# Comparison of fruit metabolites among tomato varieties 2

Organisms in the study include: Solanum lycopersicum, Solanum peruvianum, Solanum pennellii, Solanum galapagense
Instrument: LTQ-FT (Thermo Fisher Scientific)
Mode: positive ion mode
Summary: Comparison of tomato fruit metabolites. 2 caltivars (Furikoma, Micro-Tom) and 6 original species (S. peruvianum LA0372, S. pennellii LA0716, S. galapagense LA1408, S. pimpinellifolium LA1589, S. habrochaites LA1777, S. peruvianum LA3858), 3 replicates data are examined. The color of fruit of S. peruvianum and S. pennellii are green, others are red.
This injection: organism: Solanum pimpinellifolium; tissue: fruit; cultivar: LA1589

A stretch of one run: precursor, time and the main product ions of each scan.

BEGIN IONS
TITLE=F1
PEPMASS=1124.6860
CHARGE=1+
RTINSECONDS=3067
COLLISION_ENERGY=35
1106.6002 26
1105.6382 13
1096.5813 3
1095.5752 2
1067.5562 3
1066.6436 100
1065.6226 58
1038.6750 3
1037.8123 3
995.6394 7
994.5403 5
END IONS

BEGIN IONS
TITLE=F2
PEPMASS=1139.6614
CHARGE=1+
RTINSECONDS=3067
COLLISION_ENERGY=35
1121.5933 40
1111.6422 3
1082.6575 3
1081.5247 100
1053.5872 3
1010.4922 4
END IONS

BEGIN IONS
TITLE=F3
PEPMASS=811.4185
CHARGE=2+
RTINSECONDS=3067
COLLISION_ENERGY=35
1223.6093 4
1222.5878 8
1221.5199 5
1166.4233 7
1165.4922 16
1164.5923 10
1066.4919 9
1065.5106 5
995.4699 4
994.5330 4
802.1625 6
794.7361 4
793.5674 7
788.5345 24
737.4734 35
736.7655 100
727.9940 8
722.9910 16
681.5474 5
680.5566 59
679.9255 19
666.4222 13
END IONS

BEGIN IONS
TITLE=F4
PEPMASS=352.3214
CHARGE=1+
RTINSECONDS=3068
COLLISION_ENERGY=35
335.2295 100
299.3091 2
END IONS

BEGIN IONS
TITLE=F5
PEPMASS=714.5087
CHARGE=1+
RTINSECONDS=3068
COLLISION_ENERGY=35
573.4219 100
END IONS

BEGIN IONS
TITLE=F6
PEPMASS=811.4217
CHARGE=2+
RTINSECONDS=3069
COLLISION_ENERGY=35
1223.6854 3
1222.5089 6
1221.5798 4
1166.4801 6
1165.5773 22
1164.6305 10
1066.4248 7
1065.4406 4
995.4834 5
994.4153 3
802.1092 5
793.7334 9
788.5022 20
737.4644 42
736.7657 100
728.1041 5
722.8746 15
680.9894 15
680.2518 52
666.9520 6
666.2620 16
308.2328 3
END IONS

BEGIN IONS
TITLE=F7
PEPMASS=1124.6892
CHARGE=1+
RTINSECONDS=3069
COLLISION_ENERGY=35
1106.6604 23
1105.7703 7
1096.7495 3
1067.6722 3
1066.5873 100
1065.5651 27
1038.5911 3
995.5601 7
994.4685 3
END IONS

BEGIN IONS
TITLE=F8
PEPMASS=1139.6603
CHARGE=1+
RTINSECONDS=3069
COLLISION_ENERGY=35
1121.5796 38
1111.5667 4
1082.5411 4
1081.5282 100
1053.5465 3
1010.5364 4
END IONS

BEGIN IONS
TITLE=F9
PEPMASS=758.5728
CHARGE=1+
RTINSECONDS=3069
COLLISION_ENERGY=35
742.6657 39
741.8940 16
740.4759 33
739.4487 9
734.8294 18
730.9289 13
721.8551 14
660.6373 13
617.5823 19
601.3686 12
589.5533 12
576.5259 14
555.9693 12
553.3643 24
547.4479 17
523.1722 11
502.4698 100
496.3972 41
478.4160 53
281.1425 30
267.1401 19
249.0724 9
END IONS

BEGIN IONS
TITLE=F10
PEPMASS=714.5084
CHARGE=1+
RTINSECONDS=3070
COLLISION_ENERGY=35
573.3674 100
END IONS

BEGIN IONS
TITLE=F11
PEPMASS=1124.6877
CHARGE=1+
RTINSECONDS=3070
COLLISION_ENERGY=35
1106.5381 31
1096.6771 5
1067.6677 3
1066.6846 100
1066.0370 24
1038.7242 4
995.7427 7
995.0291 3
END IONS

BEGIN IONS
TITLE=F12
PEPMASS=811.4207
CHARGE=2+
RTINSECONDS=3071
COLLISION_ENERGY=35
1222.5416 10
1166.5542 6
1165.5417 19
1164.6111 9
1066.5226 6
1065.6392 7
995.4668 4
794.1503 6
793.4925 9
789.0438 8
788.3138 21
737.4783 34
736.7822 100
728.2828 4
727.6560 4
723.5897 8
722.8353 12
681.0242 17
680.2532 44
666.9880 4
666.2873 14
308.2886 4
END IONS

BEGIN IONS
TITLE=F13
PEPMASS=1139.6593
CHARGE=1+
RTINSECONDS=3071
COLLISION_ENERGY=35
1121.5785 34
1111.6370 3
1082.5312 3
1081.5414 100
1053.6437 3
1010.5527 4
END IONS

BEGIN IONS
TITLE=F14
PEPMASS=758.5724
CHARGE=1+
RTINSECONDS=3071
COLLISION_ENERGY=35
736.1092 17
735.0891 22
712.2892 13
674.3414 14
660.3041 16
629.9937 20
617.3845 37
547.2892 15
546.2128 12
535.2886 12
502.5163 45
496.1516 100
489.3693 12
478.3408 85
390.9288 10
387.2792 9
355.1645 20
341.1647 36
333.3029 11
319.2739 15
281.0809 17
269.0545 15
END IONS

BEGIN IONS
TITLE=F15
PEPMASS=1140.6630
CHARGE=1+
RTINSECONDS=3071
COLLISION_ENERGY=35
1122.6044 37
1121.6691 14
1083.5674 2
1082.6156 100
1081.5941 31
1054.4838 3
1011.5939 4
1010.6198 2
END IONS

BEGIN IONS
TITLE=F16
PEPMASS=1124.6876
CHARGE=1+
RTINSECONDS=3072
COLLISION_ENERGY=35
1106.6639 25
1106.0115 4
1096.5754 4
1067.7080 3
1066.5815 100
1065.8066 17
1038.6731 4
995.6305 8
994.6636 2
949.4441 2
864.4825 2
END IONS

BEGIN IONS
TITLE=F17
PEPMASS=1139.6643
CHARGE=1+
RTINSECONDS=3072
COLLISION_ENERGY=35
1121.5527 40
1111.5630 2
1082.6349 4
1081.5674 100
1053.5443 3
1010.5425 6
END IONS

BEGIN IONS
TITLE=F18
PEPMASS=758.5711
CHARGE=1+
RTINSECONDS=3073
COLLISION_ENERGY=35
741.1171 39
739.9359 34
725.5901 31
716.1454 29
712.0657 15
704.7416 32
660.4302 17
617.2658 61
602.3609 16
596.2949 19
575.5692 37
547.4802 56
543.3458 27
503.0536 25
502.3995 100
501.1687 33
496.4374 25
478.0973 47
451.3922 28
436.5129 29
320.9926 17
281.2098 19
END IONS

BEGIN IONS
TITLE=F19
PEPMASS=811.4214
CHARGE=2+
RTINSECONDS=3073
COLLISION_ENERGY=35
1223.5698 3
1222.6191 8
1221.5312 3
1166.5182 6
1165.5359 18
1164.4900 7
1066.6472 5
1065.8689 3
995.6710 4
994.6745 4
801.9637 3
793.6776 10
789.1052 9
788.3463 20
737.5782 32
736.8182 100
728.2394 5
722.9497 12
681.0648 18
680.2625 46
666.4815 13
538.3361 2
END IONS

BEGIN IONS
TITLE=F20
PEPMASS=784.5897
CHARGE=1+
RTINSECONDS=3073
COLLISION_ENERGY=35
766.3118 20
738.6553 39
725.0952 26
645.0599 16
643.4058 59
625.2022 25
622.4879 23
612.7719 20
560.4257 19
522.3779 20
520.3986 29
504.3327 34
502.3116 100
501.1793 17
500.5596 21
499.4374 14
485.2129 32
468.3185 14
463.4548 20
459.2529 22
444.7924 16
434.8135 15
END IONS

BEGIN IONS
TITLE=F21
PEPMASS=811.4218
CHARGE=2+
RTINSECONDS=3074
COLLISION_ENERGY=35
1222.5752 5
1221.5872 4
1166.4841 6
1165.5146 16
1164.4615 7
1066.4595 8
1065.3800 4
995.4426 4
994.3317 3
802.1017 4
793.7227 8
788.7629 23
788.0706 3
737.5150 25
736.8417 100
728.5439 4
722.7704 10
681.5492 3
680.4955 50
679.7947 12
666.4935 12
665.6758 4
END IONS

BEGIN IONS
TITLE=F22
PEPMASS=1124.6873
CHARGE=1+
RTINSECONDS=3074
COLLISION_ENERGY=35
1106.5908 28
1096.5911 4
1067.7173 3
1066.6326 100
1065.7209 15
1062.6683 2
1038.6624 4
995.5684 7
899.5454 2
864.5712 2
END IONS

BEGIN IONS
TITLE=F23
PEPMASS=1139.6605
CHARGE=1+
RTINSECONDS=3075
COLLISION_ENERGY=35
1121.5607 42
1111.5708 3
1082.5903 3
1081.5579 100
1053.5961 3
1010.6036 5
END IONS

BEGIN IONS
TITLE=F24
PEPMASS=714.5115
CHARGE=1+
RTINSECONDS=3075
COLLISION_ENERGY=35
573.4182 100
END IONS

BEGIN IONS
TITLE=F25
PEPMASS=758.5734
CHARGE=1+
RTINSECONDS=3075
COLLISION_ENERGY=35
742.5736 32
740.3776 11
739.6650 23
724.5524 50
713.9765 9
631.4774 10
617.4506 37
596.5202 21
564.8728 9
547.3450 47
536.5505 9
503.2889 9
502.1796 100
496.4846 35
489.8311 16
480.4400 10
478.4294 52
447.1533 11
427.9822 11
339.1942 9
283.2116 10
281.3106 13
END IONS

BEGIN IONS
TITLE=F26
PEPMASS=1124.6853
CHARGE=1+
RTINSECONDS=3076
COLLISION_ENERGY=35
1106.6145 21
1105.7883 8
1096.5950 4
1066.6294 100
1065.6692 29
1038.6392 5
995.5297 7
994.4817 2
END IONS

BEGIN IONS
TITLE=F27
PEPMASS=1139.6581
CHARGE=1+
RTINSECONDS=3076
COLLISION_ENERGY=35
1121.5566 42
1082.5962 3
1081.5295 100
1053.6072 3
1010.5508 3
END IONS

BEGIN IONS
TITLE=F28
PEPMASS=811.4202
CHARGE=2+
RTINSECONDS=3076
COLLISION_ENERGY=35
1223.4592 2
1222.4900 9
1221.4807 2
1166.5718 4
1165.4923 15
1164.4027 7
1067.5692 2
1066.5369 6
1065.5089 4
995.4023 4
802.1895 3
794.4612 2
793.5676 9
788.4831 22
737.9719 4
736.9318 100
728.0793 5
723.0505 13
680.9785 15
680.2530 46
666.9636 3
666.2377 13
END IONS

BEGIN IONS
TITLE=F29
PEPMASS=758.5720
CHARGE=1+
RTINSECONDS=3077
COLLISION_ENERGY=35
742.6588 14
741.6269 23
740.3246 37
739.3982 11
733.5370 9
730.4103 19
671.6446 14
667.1599 46
660.8878 14
520.3048 11
503.9602 12
503.0735 11
502.3275 75
496.2244 100
490.3040 9
478.4292 84
450.4059 21
435.5111 13
417.4614 13
340.8424 9
333.2845 15
320.0287 20
END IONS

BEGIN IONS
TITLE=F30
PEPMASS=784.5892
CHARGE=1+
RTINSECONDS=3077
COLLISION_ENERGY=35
766.1373 61
765.4720 21
763.3197 43
761.8117 38
738.4244 100
661.3820 33
643.4236 50
622.4081 29
604.3250 23
601.4074 36
559.3745 21
522.5850 30
520.5490 41
504.5094 62
503.0679 23
502.1670 51
500.6066 21
473.7614 32
439.3787 49
425.0584 24
383.0917 26
291.2627 32
END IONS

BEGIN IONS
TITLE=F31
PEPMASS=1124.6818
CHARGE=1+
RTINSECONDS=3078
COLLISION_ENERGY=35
1106.5972 27
1105.6188 16
1096.6997 3
1095.7776 3
1067.5828 2
1066.6144 100
1065.5923 71
1038.6399 4
1037.6514 2
995.6042 8
994.5933 6
864.5389 2
END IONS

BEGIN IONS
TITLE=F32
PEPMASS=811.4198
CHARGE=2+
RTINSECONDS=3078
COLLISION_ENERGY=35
1223.6621 3
1222.5613 14
1221.5378 3
1166.4958 7
1165.5220 21
1164.6949 12
1066.4572 12
1065.4305 5
995.5034 5
802.1532 4
793.7619 15
789.1500 9
788.3613 22
737.4573 43
736.7804 100
728.1839 7
723.2247 15
722.6156 4
680.9861 20
680.2520 50
666.2930 20
308.2060 3
END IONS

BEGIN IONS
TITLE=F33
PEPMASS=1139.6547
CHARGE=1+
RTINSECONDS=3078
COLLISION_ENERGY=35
1121.6102 36
1111.6533 3
1082.6134 3
1081.5592 100
1053.5571 3
1010.5632 5
END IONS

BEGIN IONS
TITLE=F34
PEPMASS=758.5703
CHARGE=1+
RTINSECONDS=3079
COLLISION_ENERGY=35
742.5728 13
740.4661 37
714.2407 12
699.5556 14
689.4106 12
617.7105 61
604.4601 7
575.3055 9
547.5146 35
506.3206 16
502.4805 100
496.1664 59
489.7823 13
478.2864 23
475.0604 10
444.0922 26
429.4493 15
425.3360 7
390.2687 7
327.2449 20
281.0701 26
248.9041 11
END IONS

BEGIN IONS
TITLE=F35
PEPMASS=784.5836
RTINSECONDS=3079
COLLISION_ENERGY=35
767.8941 42
766.7067 19
756.3694 27
739.9325 17
714.5857 23
683.3694 16
671.3708 18
668.0351 19
643.4041 56
607.4869 15
560.3538 17
554.2757 28
547.8301 28
546.2340 18
545.4273 14
534.6806 15
524.2978 15
522.3538 45
504.4700 27
502.3965 93
283.2379 100
281.2304 18
END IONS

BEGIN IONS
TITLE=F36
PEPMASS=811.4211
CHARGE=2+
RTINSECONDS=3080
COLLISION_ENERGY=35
1223.4792 3
1222.5555 7
1221.6917 3
1166.5779 4
1165.4700 16
1164.4434 7
1066.4449 7
1065.5708 3
995.4421 3
793.6994 5
788.5392 21
737.9163 3
736.9590 100
728.0415 5
722.9973 10
681.3448 3
680.3832 47
666.9341 3
666.2321 12
308.2350 2
END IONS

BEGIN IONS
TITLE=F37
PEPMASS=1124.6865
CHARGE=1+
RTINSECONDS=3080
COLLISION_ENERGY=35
1106.6338 22
1105.7799 9
1096.7225 3
1067.6705 3
1066.6477 100
1065.6641 35
1038.6704 3
995.6403 6
994.7190 3
END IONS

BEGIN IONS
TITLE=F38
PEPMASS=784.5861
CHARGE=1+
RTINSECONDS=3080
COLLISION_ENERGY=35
766.3500 16
738.3553 23
732.1456 16
728.2640 17
672.9285 18
656.2243 71
644.3779 33
600.0761 24
559.4009 19
554.6711 31
553.4073 21
548.0928 17
522.2737 68
520.3380 57
504.2312 45
502.3945 81
479.5777 18
469.5029 25
446.8738 15
387.3741 24
305.1726 28
283.2543 100
END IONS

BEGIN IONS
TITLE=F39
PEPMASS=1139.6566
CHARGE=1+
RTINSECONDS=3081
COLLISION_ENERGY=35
1121.6306 38
1111.6726 3
1082.6312 3
1081.5530 100
1053.5466 3
1010.5046 4
END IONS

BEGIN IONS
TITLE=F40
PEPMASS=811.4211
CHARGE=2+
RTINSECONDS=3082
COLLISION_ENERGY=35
1223.6428 4
1222.5376 8
1221.6443 4
1166.4741 6
1165.5437 17
1164.6509 12
1066.5491 11
1065.2483 3
995.5181 6
794.5663 3
793.6821 9
788.9621 8
788.3269 18
737.5195 41
736.8008 100
728.2507 4
723.5026 8
722.8442 13
681.0106 19
680.2836 52
666.9484 7
666.2191 12
END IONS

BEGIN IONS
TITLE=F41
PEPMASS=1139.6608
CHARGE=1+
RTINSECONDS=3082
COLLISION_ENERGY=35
1121.5509 41
1111.5709 3
1082.6033 4
1081.5769 100
1053.6064 3
1010.5212 4
END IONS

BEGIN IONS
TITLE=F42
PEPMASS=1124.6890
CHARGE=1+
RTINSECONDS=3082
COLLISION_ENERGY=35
1106.6664 24
1105.8071 6
1096.6241 4
1067.6255 4
1066.5690 100
1065.5714 26
1038.6166 3
995.5734 9
994.5693 2
864.5247 2
END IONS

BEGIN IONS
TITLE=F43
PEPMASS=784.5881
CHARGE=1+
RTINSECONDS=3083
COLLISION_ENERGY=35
766.2984 88
762.3401 49
740.3179 23
728.2363 32
686.6501 38
669.7562 25
643.5013 100
641.1492 29
625.4302 28
615.4715 32
610.4927 31
591.4391 24
556.1120 37
553.4247 78
522.2782 49
504.3810 94
502.3700 67
500.6097 24
489.2929 67
326.9602 26
319.2683 29
259.3217 23
END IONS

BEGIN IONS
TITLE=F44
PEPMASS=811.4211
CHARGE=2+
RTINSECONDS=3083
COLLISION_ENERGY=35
1222.5844 9
1221.5530 4
1166.5747 4
1165.5725 19
1164.4229 7
1066.4319 6
1065.4060 5
995.4177 3
794.3936 3
793.6178 12
788.9274 6
788.3148 16
737.9992 4
736.9930 100
736.3355 15
728.0995 7
723.5716 4
722.7869 11
680.9864 13
680.2336 44
666.9608 4
666.2509 10
END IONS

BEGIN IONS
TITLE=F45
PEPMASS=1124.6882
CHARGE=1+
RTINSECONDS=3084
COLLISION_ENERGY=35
1106.5754 24
1105.5913 6
1096.6130 3
1067.5635 3
1066.6217 100
1065.6633 30
1038.6476 3
995.5908 6
994.7568 3
864.5421 2
END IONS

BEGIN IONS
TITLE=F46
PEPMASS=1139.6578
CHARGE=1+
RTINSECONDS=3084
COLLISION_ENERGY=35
1121.6006 40
1111.4990 3
1082.6123 4
1081.5469 100
1053.4946 3
1010.3920 4
END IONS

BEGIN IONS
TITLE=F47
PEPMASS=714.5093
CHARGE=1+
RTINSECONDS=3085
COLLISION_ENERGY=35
573.4044 100
END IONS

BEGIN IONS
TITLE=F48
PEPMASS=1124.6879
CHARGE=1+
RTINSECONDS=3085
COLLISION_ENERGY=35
1106.5931 26
1105.8042 4
1096.6350 4
1067.6104 3
1066.5818 100
1065.7415 22
1038.6189 3
995.5756 8
END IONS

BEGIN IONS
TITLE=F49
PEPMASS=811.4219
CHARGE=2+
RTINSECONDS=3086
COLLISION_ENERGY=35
1223.5364 3
1222.5352 7
1221.4993 4
1166.4850 6
1165.5439 20
1164.5508 9
1066.5199 8
1065.4181 4
995.3406 5
802.0630 4
794.0587 6
793.2815 6
788.5150 27
737.4647 36
736.7839 100
728.4591 3
723.6457 5
722.8475 12
681.0139 17
680.2361 47
667.0583 4
666.3358 12
END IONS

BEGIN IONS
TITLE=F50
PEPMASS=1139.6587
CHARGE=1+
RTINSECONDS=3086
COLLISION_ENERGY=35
1121.5754 38
1111.6068 2
1082.6475 2
1081.4952 100
1053.5895 3
1010.4426 4
END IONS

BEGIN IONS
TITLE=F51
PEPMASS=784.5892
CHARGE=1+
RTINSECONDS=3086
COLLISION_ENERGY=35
767.4594 16
765.9899 17
765.3135 19
744.0602 55
737.1348 13
702.3843 14
696.1323 13
644.2670 14
643.3314 88
625.6647 18
624.9787 13
622.6748 17
604.3786 20
601.6635 56
599.4838 16
553.6527 50
529.6336 14
522.1940 24
504.5453 83
502.5253 51
473.3795 19
283.3498 100
END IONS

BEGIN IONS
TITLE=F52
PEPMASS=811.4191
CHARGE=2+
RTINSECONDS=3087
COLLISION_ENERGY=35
1223.5245 3
1222.5735 8
1221.7046 4
1166.4993 6
1165.5208 21
1164.4684 8
1066.5637 8
1065.5253 5
995.4329 4
802.0916 4
793.6795 9
788.5176 23
737.4521 35
736.7919 100
728.4958 4
727.7325 4
723.5947 5
722.7156 11
680.9980 16
680.2404 49
666.9802 4
666.2520 11
END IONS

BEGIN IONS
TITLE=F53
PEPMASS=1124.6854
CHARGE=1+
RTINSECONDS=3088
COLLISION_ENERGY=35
1106.6653 24
1105.8154 6
1096.6284 4
1067.5210 3
1066.5731 100
1065.5890 25
1038.6423 3
995.6332 7
994.5762 2
END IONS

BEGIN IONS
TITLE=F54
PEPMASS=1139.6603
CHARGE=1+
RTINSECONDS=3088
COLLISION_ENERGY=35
1121.6094 37
1111.5953 3
1082.4718 3
1081.5308 100
1053.5104 3
1010.5498 5
END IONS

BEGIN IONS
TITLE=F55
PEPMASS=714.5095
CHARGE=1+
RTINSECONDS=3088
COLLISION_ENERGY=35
573.4548 100
END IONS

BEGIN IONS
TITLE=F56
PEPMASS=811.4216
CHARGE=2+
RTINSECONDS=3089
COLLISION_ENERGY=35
1223.6027 5
1222.5753 8
1221.4939 3
1166.5803 7
1165.5663 22
1164.5237 8
1066.4722 7
1065.3518 4
995.5806 6
794.8252 4
793.9942 10
793.2233 5
788.5466 28
737.4839 40
736.7686 100
727.8218 3
723.1769 16
722.4984 4
680.6459 52
679.9432 23
666.8250 5
666.1339 15
END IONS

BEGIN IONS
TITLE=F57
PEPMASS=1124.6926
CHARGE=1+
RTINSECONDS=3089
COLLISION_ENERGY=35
1106.5613 22
1096.5653 4
1067.6533 3
1066.5173 100
1038.5699 4
995.6903 6
864.5020 2
END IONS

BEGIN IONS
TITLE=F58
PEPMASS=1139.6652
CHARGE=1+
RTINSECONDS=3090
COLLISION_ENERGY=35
1121.5734 37
1111.6309 3
1082.6323 4
1081.5330 100
1053.5845 2
1010.5638 3
END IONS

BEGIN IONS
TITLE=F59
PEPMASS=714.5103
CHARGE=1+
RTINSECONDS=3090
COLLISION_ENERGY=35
573.3970 100
END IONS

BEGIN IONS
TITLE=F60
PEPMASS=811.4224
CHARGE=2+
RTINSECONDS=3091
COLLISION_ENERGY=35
1222.6522 7
1221.7863 4
1166.5059 8
1165.4739 22
1164.4817 8
1066.4708 9
1065.4377 5
995.4796 3
802.1286 6
794.1558 7
793.3806 4
788.4861 25
737.4566 39
736.7609 100
728.1554 4
723.5191 6
722.7498 12
680.9860 19
680.2390 60
667.0944 3
666.2422 13
308.1043 3
END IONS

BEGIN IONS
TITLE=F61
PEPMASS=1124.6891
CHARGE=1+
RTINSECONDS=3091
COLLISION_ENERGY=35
1106.6205 25
1105.5837 6
1096.7023 3
1067.6082 3
1066.5743 100
1065.5874 25
1038.5758 4
995.5480 6
994.6287 2
864.4620 2
END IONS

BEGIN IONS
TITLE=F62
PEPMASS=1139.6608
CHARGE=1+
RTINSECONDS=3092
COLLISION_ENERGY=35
1121.5471 36
1111.6184 4
1082.5781 3
1081.5444 100
1053.5780 3
1010.5352 3
END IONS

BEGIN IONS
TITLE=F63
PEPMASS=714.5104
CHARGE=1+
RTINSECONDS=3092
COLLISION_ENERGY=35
573.4074 100
END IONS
